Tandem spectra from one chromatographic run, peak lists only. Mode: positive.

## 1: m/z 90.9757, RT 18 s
mz: [77.0122, 79.0173, 88.0224, 90.9759]
y: [12, 100, 52, 27]

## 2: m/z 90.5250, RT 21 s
mz: [79.0173, 88.0224]
y: [100, 44]

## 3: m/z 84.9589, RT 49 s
mz: [82.0274, 84.9590]
y: [1, 100]

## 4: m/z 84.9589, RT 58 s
mz: [84.9590, 85.0279, 85.0390, 85.0468, 85.0582, 85.0641, 85.0753, 85.0835]
y: [100, 16, 44, 19, 7, 6, 32, 5]

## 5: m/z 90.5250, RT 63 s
mz: [79.0173, 84.1091, 88.0224]
y: [100, 3, 38]

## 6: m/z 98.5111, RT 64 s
mz: [77.9981, 80.0489, 81.0328, 87.0033, 90.9468, 96.0083]
y: [5, 3, 5, 100, 16, 6]

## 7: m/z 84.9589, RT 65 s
mz: [84.9590, 85.0277, 85.0390, 85.0466, 85.0584, 85.0641, 85.0753]
y: [100, 14, 38, 18, 6, 8, 39]

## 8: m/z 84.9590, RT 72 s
mz: [76.0452, 84.9590]
y: [1, 100]

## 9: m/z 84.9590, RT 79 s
mz: [84.9591, 85.0279, 85.0390, 85.0468, 85.0583, 85.0641, 85.0754]
y: [100, 21, 46, 21, 7, 9, 27]

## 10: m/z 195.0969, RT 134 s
mz: [98.0701, 138.0652, 165.0869, 177.1371]
y: [4, 5, 100, 40]

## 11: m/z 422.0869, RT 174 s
mz: [135.0791, 150.1026, 195.9866, 209.9653, 223.9815, 225.9974, 227.0051, 227.9766, 228.9664, 256.9607, 257.9686, 407.0641, 422.0873]
y: [21, 12, 12, 2, 7, 2, 3, 2, 19, 10, 26, 39, 100]

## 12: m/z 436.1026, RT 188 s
mz: [135.0792, 150.1024, 210.0023, 223.9809, 237.9968, 239.0049, 241.0197, 242.9818, 270.9762, 271.9840, 421.0792, 436.1027]
y: [12, 6, 12, 1, 2, 9, 3, 26, 11, 24, 37, 100]

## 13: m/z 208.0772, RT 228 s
mz: [84.9590, 102.9693, 120.9797, 125.9851, 143.9955, 162.0058, 166.0308, 167.0112, 192.0460, 193.0538, 206.0619, 208.0772]
y: [25, 6, 4, 4, 12, 1, 3, 1, 2, 2, 1, 100]

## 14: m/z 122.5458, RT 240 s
mz: [79.0173, 88.0224, 95.0484]
y: [100, 47, 3]

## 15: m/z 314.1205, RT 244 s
mz: [88.0208, 102.0362, 116.0518, 132.0465, 135.0790, 150.0393, 150.1026, 164.0184, 165.0894, 181.0665, 279.1925, 296.1967, 314.1209]
y: [12, 3, 74, 7, 9, 7, 3, 27, 4, 4, 2, 4, 100]

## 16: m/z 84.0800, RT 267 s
mz: [84.0437, 84.0546, 84.0801]
y: [100, 13, 30]

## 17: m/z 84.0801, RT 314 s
mz: [84.0438, 84.0549, 84.0801]
y: [100, 16, 49]

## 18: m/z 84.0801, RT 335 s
mz: [84.0438, 84.0548, 84.0802]
y: [100, 17, 59]

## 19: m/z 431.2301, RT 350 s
mz: [263.0443, 319.1064, 375.1687]
y: [85, 77, 100]

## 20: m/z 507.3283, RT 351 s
mz: [263.0434, 264.0476, 265.0501, 266.0521, 320.1097, 321.1122, 322.1151, 376.1720, 377.1749, 378.1776, 432.2354, 433.2370, 434.2399, 490.3021]
y: [4, 16, 19, 8, 18, 40, 26, 23, 87, 100, 4, 26, 59, 48]

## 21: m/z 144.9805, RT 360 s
mz: [100.1111, 103.9545, 121.9650, 144.9807]
y: [25, 11, 100, 9]

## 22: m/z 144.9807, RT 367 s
mz: [100.1112, 103.9546, 121.9651, 144.9809]
y: [22, 11, 100, 8]

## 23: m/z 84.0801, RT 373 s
mz: [84.0438, 84.0549, 84.0632, 84.0801]
y: [100, 25, 16, 76]

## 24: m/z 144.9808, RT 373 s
mz: [100.1112, 103.9547, 121.9651, 144.9809]
y: [22, 11, 100, 9]

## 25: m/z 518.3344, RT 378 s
mz: [263.0442, 319.1062, 375.1686, 431.2306, 487.2926, 518.3340]
y: [20, 43, 100, 46, 28, 9]

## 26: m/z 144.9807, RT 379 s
mz: [100.1112, 103.9546, 121.9651, 144.9808]
y: [19, 10, 100, 10]

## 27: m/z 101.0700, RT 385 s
mz: [101.0338, 101.0701, 101.0781, 101.1067, 101.1145]
y: [15, 100, 23, 5, 13]

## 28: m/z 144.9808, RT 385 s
mz: [100.1112, 103.9546, 121.9651, 144.9809]
y: [17, 11, 100, 9]

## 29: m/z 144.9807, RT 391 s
mz: [100.1112, 103.9546, 121.9650, 144.9808]
y: [19, 11, 100, 9]

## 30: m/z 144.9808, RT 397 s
mz: [100.1112, 103.9546, 121.9651, 144.9809]
y: [20, 12, 100, 10]

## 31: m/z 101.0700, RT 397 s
mz: [77.8935, 101.0702]
y: [2, 100]

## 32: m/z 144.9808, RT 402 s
mz: [100.1112, 103.9547, 121.9651, 144.9809]
y: [16, 10, 100, 10]

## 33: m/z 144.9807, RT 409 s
mz: [100.1112, 103.9546, 121.9650, 144.9808]
y: [19, 10, 100, 10]

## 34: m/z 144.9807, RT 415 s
mz: [100.1111, 103.9546, 121.9650, 144.9808]
y: [21, 10, 100, 10]

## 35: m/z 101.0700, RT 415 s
mz: [101.0336, 101.0701, 101.0780, 101.1070, 101.1144]
y: [3, 100, 13, 3, 11]

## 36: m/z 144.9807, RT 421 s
mz: [100.1111, 103.9545, 121.9649, 144.9807]
y: [22, 10, 100, 9]

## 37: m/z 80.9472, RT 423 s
mz: [79.0538, 80.9473]
y: [7, 100]

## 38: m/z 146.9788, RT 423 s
mz: [105.9528, 123.9632, 146.9789]
y: [11, 100, 11]

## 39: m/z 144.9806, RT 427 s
mz: [100.1111, 103.9546, 121.9650, 144.9807]
y: [18, 11, 100, 10]

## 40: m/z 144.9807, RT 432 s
mz: [100.1111, 103.9545, 121.9650, 144.9807]
y: [19, 11, 100, 11]

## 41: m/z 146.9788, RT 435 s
mz: [105.9528, 123.9632, 146.9789]
y: [10, 100, 10]

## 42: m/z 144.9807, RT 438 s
mz: [100.1111, 103.9545, 121.9649, 144.9807]
y: [19, 10, 100, 11]

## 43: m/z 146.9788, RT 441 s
mz: [105.9527, 123.9632, 146.9789]
y: [10, 100, 10]

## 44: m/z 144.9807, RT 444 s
mz: [100.1111, 103.9546, 121.9650, 144.9807]
y: [21, 10, 100, 10]

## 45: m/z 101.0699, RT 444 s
mz: [82.0427, 101.0700]
y: [3, 100]

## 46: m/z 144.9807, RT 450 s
mz: [100.1111, 103.9546, 121.9650, 144.9807]
y: [21, 10, 100, 10]

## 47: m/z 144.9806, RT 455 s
mz: [100.1111, 103.9545, 121.9650, 144.9807]
y: [20, 11, 100, 10]

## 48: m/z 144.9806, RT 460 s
mz: [100.1111, 103.9546, 121.9650, 144.9808]
y: [15, 10, 100, 9]

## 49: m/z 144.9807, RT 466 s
mz: [100.1111, 103.9546, 121.9650, 144.9809]
y: [13, 11, 100, 10]

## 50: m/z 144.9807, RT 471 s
mz: [100.1111, 103.9545, 121.9650, 144.9808]
y: [13, 11, 100, 11]

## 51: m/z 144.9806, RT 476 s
mz: [100.1111, 103.9545, 121.9650, 144.9808]
y: [13, 11, 100, 11]

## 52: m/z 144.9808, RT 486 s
mz: [100.1112, 103.9546, 121.9651, 144.9808]
y: [19, 9, 100, 11]

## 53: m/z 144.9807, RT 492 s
mz: [100.1112, 103.9545, 121.9651, 144.9810]
y: [18, 11, 100, 9]

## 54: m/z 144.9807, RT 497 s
mz: [100.1112, 103.9547, 121.9651, 144.9809]
y: [22, 11, 100, 10]

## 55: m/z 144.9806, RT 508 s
mz: [100.1111, 103.9546, 121.9650, 144.9807]
y: [23, 11, 100, 12]

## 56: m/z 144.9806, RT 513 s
mz: [100.1111, 103.9546, 121.9650, 144.9809]
y: [22, 11, 100, 11]

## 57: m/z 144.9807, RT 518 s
mz: [100.1111, 103.9545, 121.9650, 144.9808]
y: [18, 11, 100, 12]

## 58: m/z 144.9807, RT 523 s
mz: [100.1111, 103.9546, 121.9650, 144.9808]
y: [18, 10, 100, 10]

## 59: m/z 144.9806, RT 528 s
mz: [100.1112, 103.9546, 121.9650, 144.9808]
y: [16, 10, 100, 11]

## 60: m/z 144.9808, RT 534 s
mz: [100.1112, 103.9547, 121.9651, 144.9808]
y: [15, 11, 100, 9]

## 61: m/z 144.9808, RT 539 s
mz: [100.1112, 103.9547, 121.9651, 144.9809]
y: [12, 10, 100, 11]

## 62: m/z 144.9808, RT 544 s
mz: [100.1112, 103.9547, 121.9651, 144.9809]
y: [12, 11, 100, 10]

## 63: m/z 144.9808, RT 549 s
mz: [100.1112, 103.9547, 121.9651, 144.9809]
y: [11, 12, 100, 12]

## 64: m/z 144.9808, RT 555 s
mz: [100.1112, 103.9547, 121.9651, 144.9809]
y: [9, 10, 100, 10]

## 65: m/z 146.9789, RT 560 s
mz: [105.9529, 123.9633, 146.9789]
y: [10, 100, 11]

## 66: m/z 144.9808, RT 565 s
mz: [100.1112, 103.9547, 121.9651, 144.9809]
y: [8, 10, 100, 10]

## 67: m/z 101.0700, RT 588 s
mz: [84.0440, 87.0148, 98.8518, 101.0701]
y: [2, 3, 2, 100]

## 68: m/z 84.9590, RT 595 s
mz: [84.9105, 84.9591, 85.0390, 85.0472, 85.0754, 85.0835]
y: [2, 100, 39, 10, 30, 4]

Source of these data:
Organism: Homo sapiens
Mass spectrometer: Q Exactive
Preparation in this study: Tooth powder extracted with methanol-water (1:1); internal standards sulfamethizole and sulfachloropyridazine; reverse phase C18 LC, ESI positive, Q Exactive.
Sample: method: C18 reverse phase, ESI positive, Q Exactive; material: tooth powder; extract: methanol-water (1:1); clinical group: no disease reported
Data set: phase2 1000 teeth
